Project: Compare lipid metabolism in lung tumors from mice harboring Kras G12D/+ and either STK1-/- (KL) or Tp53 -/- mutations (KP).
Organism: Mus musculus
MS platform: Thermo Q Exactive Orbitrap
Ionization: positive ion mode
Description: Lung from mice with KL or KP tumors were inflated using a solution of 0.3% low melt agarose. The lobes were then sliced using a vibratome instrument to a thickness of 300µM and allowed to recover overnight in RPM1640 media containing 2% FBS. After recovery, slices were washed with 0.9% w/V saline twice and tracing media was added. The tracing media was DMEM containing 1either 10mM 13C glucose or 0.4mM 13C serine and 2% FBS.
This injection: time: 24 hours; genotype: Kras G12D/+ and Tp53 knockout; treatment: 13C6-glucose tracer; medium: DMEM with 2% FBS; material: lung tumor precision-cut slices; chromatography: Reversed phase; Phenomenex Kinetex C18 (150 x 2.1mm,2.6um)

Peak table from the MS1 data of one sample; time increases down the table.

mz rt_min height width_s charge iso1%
660.687 15.47 3.0e6 6 1 54
676.624 15.47 1.0e6 6 1 64
670.721 15.48 3.3e6 6 1 46
664.701 15.48 3.3e6 6 1 54
699.678 15.48 3.0e6 15 1 52
674.734 15.48 2.2e6 5 1 39
678.748 15.48 1.5e6 7 1 65
1447.963 15.48 1.4e6 9 - -
681.758 15.48 1.0e6 5 - -
907.843 15.49 7.9e6 32 1 57
845.749 15.49 7.3e6 10 1 63
666.708 15.49 3.8e6 7 1 58
696.687 15.49 3.0e6 7 1 47
787.746 15.49 2.5e6 12 1 19
1427.988 15.49 1.5e6 9 - -
810.756 15.49 1.0e6 10 - -
675.646 15.49 1.0e6 7 1 40
636.657 15.49 8.2e5 12 - -
721.617 15.49 8.0e5 8 - -
1443.008 15.50 3.9e6 13 1 81
633.582 15.50 1.0e6 9 1 45
910.852 15.51 8.1e5 25 - -
847.679 15.52 1.2e6 14 - -
963.812 15.52 9.0e5 11 - -
1518.026 15.53 1.5e6 10 1 47
960.802 15.55 1.3e6 12 - -
609.582 15.55 1.1e6 8 1 54
1517.023 15.56 1.7e6 9 - -
626.608 15.56 1.5e6 8 1 51
576.507 15.56 9.3e5 30 - -
647.504 15.57 9.0e5 8 1 49
913.668 15.57 8.0e5 12 1 54
823.679 15.58 1.6e6 14 - -
1499.997 15.58 1.1e6 9 1 95
933.809 15.58 9.1e5 20 - -
858.754 15.59 1.8e6 19 - -
683.602 15.59 1.0e6 6 - -
1054.297 15.59 7.0e6 7 - -
828.744 15.59 6.5e6 13 1 59
896.753 15.59 2.1e6 10 - -
591.571 15.59 1.0e6 8 - -
685.608 15.59 8.4e5 5 1 43
1613.101 15.59 8.1e5 4 - -
992.771 15.60 1.0e6 11 1 88
1055.298 15.61 7.9e6 6 1 81
821.733 15.61 2.4e6 16 1 28
682.598 15.62 2.2e6 6 - -
912.795 15.62 1.6e6 36 - -
781.711 15.62 8.6e5 8 - -
646.650 15.63 8.2e6 7 1 55
694.641 15.63 3.6e6 15 1 26
859.757 15.63 9.5e5 24 - -
910.786 15.64 5.8e6 28 - -
878.760 15.64 4.0e6 16 1 60
922.728 15.64 2.9e6 7 1 59
931.843 15.64 2.6e6 31 - -
897.694 15.64 2.2e6 11 1 54
697.589 15.64 1.6e6 14 1 59
830.750 15.64 1.4e6 13 1 27
824.682 15.64 9.1e5 10 - -
1614.107 15.64 9.0e5 9 - -
675.608 15.64 8.1e5 11 - -
947.730 15.65 9.7e5 15 - -
915.801 15.66 1.6e6 19 - -
964.811 15.66 9.6e5 6 - -
936.801 15.66 9.6e5 15 - -
977.758 15.66 8.6e5 13 1 92
913.796 15.66 8.0e6 20 - -
928.832 15.66 5.5e6 27 1 75
761.579 15.66 8.9e5 11 - -
697.644 15.68 7.9e5 3 - -
977.817 15.69 5.7e6 24 - -
780.708 15.69 1.4e6 17 - -
914.799 15.70 4.6e6 20 - -
1475.987 15.70 1.8e6 13 - -
920.761 15.71 3.8e6 12 1 33
897.714 15.71 2.7e6 22 - -
980.767 15.71 1.2e6 24 1 56
690.676 15.71 9.9e5 9 - -
911.789 15.72 3.6e6 29 - -
744.657 15.72 2.0e6 18 - -
1471.029 15.73 5.6e6 10 1 39
1474.982 15.75 3.0e6 10 - -
901.738 15.75 1.8e6 17 1 64
883.745 15.75 9.7e5 23 1 39
898.857 15.75 8.6e5 19 1 86
954.819 15.76 1.7e6 19 - -
879.793 15.78 8.5e6 19 - -
599.503 15.78 8.4e6 12 1 41
601.519 15.78 7.0e6 10 1 44
1454.003 15.78 4.0e6 9 1 61
1473.978 15.78 3.2e6 9 - -
929.749 15.78 2.1e6 29 - -
898.726 15.78 1.8e6 10 1 59
946.726 15.78 1.8e6 39 - -
916.802 15.78 8.4e5 10 - -
927.742 15.79 7.2e6 31 - -
896.710 15.79 4.7e6 24 - -
932.845 15.79 2.1e6 31 - -
931.816 15.79 1.8e6 23 - -
